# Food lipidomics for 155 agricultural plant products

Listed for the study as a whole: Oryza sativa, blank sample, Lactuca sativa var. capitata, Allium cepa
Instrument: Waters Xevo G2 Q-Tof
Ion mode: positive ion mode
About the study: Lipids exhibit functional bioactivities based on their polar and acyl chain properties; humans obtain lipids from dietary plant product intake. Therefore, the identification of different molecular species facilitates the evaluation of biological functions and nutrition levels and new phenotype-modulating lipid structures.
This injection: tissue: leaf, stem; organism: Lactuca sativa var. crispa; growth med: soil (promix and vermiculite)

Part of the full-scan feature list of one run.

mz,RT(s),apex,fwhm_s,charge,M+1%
948.901,626,3.5e2,2,-,-
873.589,626,2.9e2,2,-,-
690.504,627,1.2e3,4,-,-
872.573,627,7.7e2,3,-,-
887.814,627,4.9e2,3,-,-
960.921,627,4.1e2,3,-,-
894.536,627,2.8e2,3,-,-
190.960,627,6.6e2,5,-,-
922.873,627,6.1e2,2,-,-
688.489,627,6.0e2,4,-,-
861.832,627,3.9e2,1,-,-
125.109,627,3.1e2,3,-,-
118.087,628,3.2e2,7,-,-
718.530,628,3.2e2,2,-,-
886.851,628,1.0e3,5,1,69
209.082,628,3.6e2,1,-,-
1573.466,628,3.1e2,3,-,-
535.426,628,2.9e2,3,-,-
719.451,628,3.1e2,1,-,-
938.882,629,7.9e2,2,-,-
1576.413,629,6.2e2,1,-,-
279.160,629,4.3e2,3,-,-
715.501,629,4.2e2,2,-,-
575.502,629,3.0e2,3,-,-
114.092,629,5.1e2,1,-,-
850.841,629,3.4e2,5,-,-
886.835,629,9.6e2,3,-,-
188.956,629,8.3e2,3,-,-
410.382,629,5.0e2,7,-,-
850.826,629,4.2e2,3,-,-
149.024,629,9.5e2,10,-,-
780.539,629,3.9e2,3,-,-
986.923,629,3.5e2,2,-,-
913.875,629,3.3e2,2,-,-
391.282,630,1.2e3,5,-,-
986.882,630,5.8e2,2,-,-
690.525,630,5.2e2,2,-,-
872.564,630,7.6e2,3,-,-
169.135,630,7.1e2,2,-,-
715.515,630,5.2e2,3,-,-
691.491,630,3.7e2,2,-,-
888.875,630,3.4e2,1,-,-
338.340,631,5.7e2,2,-,-
241.202,631,4.4e2,2,-,-
575.499,631,3.6e2,2,-,-
912.870,631,3.5e2,3,-,-
758.558,631,4.3e2,2,-,-
409.384,631,1.5e3,8,1,30
893.536,631,6.4e2,6,-,-
1573.419,631,5.7e2,2,-,-
170.136,631,3.2e2,2,-,-
713.486,631,3.0e2,5,-,-
871.598,631,6.7e2,2,-,-
536.424,631,4.6e2,3,-,-
575.518,632,3.2e2,1,-,-
149.032,632,2.9e2,2,-,-
171.141,632,5.3e2,2,-,-
892.864,632,3.1e2,2,-,-
410.380,632,4.6e2,4,-,-
688.491,632,4.2e2,2,-,-
167.036,632,3.4e2,9,-,-
871.561,633,1.1e3,2,-,-
111.091,633,4.7e2,2,-,-
906.907,633,3.7e2,3,-,-
690.504,633,1.1e3,2,-,-
851.830,633,5.2e2,1,-,-
782.564,633,4.4e2,2,-,-
338.341,633,3.4e2,3,-,-
1575.407,633,3.0e2,3,-,-
719.468,633,2.9e2,2,-,-
695.456,633,5.3e2,8,-,-
169.135,634,6.9e2,5,-,-
536.436,634,4.4e2,3,-,-
1012.926,634,4.0e2,4,-,-
894.520,634,3.3e2,3,-,-
756.548,634,2.9e2,5,-,-
149.930,634,8.1e2,1,-,-
688.481,634,6.2e2,5,-,-
872.575,634,5.8e2,7,-,-
139.117,634,3.2e2,4,-,-
1219.022,634,4.1e2,5,1,55
199.172,635,3.1e2,4,-,-
871.588,635,8.5e2,4,-,-
139.122,635,5.4e2,2,-,-
1012.952,635,4.4e2,2,-,-
758.554,635,5.1e2,3,-,-
894.549,635,3.4e2,5,-,-
114.092,636,3.9e2,1,-,-
912.873,636,3.8e2,2,-,-
710.480,636,3.8e2,2,-,-
409.379,636,1.2e3,10,-,-
190.958,636,1.1e3,8,-,-
111.091,636,4.4e2,2,-,-
713.497,636,5.3e2,3,-,-
188.959,637,1.1e3,9,-,-
392.293,637,4.4e2,3,-,-
833.241,637,3.5e2,2,-,-
948.880,637,3.0e2,2,-,-
1012.913,637,4.7e2,1,-,-
241.202,637,4.3e2,1,-,-
151.121,637,4.0e2,1,-,-
719.457,637,3.0e2,2,-,-
125.109,637,2.9e2,9,-,-
714.511,638,1.2e3,5,1,61
198.157,638,3.6e2,2,-,-
871.584,638,8.1e2,8,-,-
716.535,638,4.6e2,3,-,-
673.480,638,3.1e2,2,-,-
717.457,638,4.6e2,3,-,-
695.472,638,4.5e2,5,-,-
871.546,638,4.2e2,3,-,-
758.569,638,4.0e2,4,-,-
1012.934,638,3.3e2,2,-,-
692.520,638,2.8e2,3,-,-
888.848,639,6.2e2,2,-,-
207.155,639,3.1e2,3,-,-
872.589,639,5.8e2,5,-,-
111.094,639,4.6e2,2,-,-
125.106,639,3.1e2,1,-,-
913.869,639,7.2e2,5,-,-
188.950,639,6.7e2,3,-,-
171.145,639,6.6e2,1,-,-
169.128,639,3.7e2,3,-,-
782.572,639,2.8e2,2,-,-
719.461,639,3.2e2,2,-,-
410.387,639,2.9e2,2,-,-
114.093,640,4.4e2,2,-,-
712.488,640,1.1e3,22,-,-
170.127,640,7.1e2,3,-,-
912.879,640,1.5e3,4,-,-
147.927,640,9.6e2,1,-,-
697.469,640,4.5e2,2,-,-
125.108,640,3.1e2,4,-,-
167.034,640,3.0e2,2,-,-
690.522,641,6.8e2,2,-,-
695.471,641,4.3e2,3,-,-
409.385,641,1.2e3,7,-,-
893.542,641,6.0e2,4,-,-
914.895,641,4.3e2,1,-,-
392.291,641,4.3e2,4,-,-
889.854,641,3.7e2,2,-,-
696.446,641,3.3e2,2,-,-
147.930,641,9.1e2,4,-,-
171.141,641,4.3e2,2,-,-
575.511,641,3.7e2,2,-,-
712.489,642,9.9e2,7,-,-
149.932,642,9.9e2,9,-,-
190.959,642,7.8e2,5,-,-
716.513,642,5.4e2,3,-,-
697.482,642,4.6e2,4,-,-
241.204,642,5.5e2,2,-,-
894.542,643,4.5e2,3,-,-
836.852,643,3.2e2,2,-,-
937.898,643,3.6e2,2,-,-
894.562,643,3.5e2,2,-,-
978.859,643,3.2e2,3,-,-
872.558,643,6.4e2,2,-,-
872.577,643,5.1e2,3,-,-
167.036,643,3.2e2,4,-,-
1127.064,644,1.5e3,6,1,85
690.510,644,8.6e2,3,-,-
1215.929,644,6.3e2,2,-,-
1217.935,644,5.4e2,4,-,-
688.485,644,5.1e2,4,-,-
978.843,644,3.3e2,2,-,-
714.502,644,1.2e3,9,-,-
871.561,644,1.0e3,2,-,-
893.551,644,5.8e2,3,-,-
111.092,644,5.5e2,1,-,-
207.168,645,3.0e2,1,-,-
871.571,645,1.2e3,5,-,-
893.531,645,4.1e2,2,-,-
692.528,645,2.9e2,3,-,-
391.284,645,1.7e3,18,1,31
719.454,645,3.4e2,3,-,-
199.171,645,3.3e2,2,-,-
409.381,646,1.2e3,3,-,-
147.926,646,7.7e2,2,-,-
716.513,646,5.7e2,1,-,-
713.476,646,4.6e2,2,-,-
1128.102,646,4.5e2,4,-,-
1244.057,646,4.1e2,1,-,-
1039.957,646,3.0e2,3,-,-
688.490,646,5.4e2,2,-,-
895.526,646,3.7e2,2,-,-
962.935,646,3.4e2,2,-,-
149.023,646,9.1e2,6,-,-
169.129,646,7.2e2,1,-,-
151.122,646,4.4e2,1,-,-
1218.926,646,3.2e2,1,-,-
1217.888,646,2.9e2,1,-,-
128.104,647,3.0e2,2,-,-
690.517,647,1.2e3,3,-,-
536.433,647,4.2e2,2,1,49
576.503,647,3.9e2,2,-,-
872.632,647,3.7e2,1,-,-
1128.023,647,3.6e2,2,-,-
695.459,647,7.2e2,4,-,-
575.492,647,4.4e2,2,-,-
872.583,647,5.8e2,2,1,58
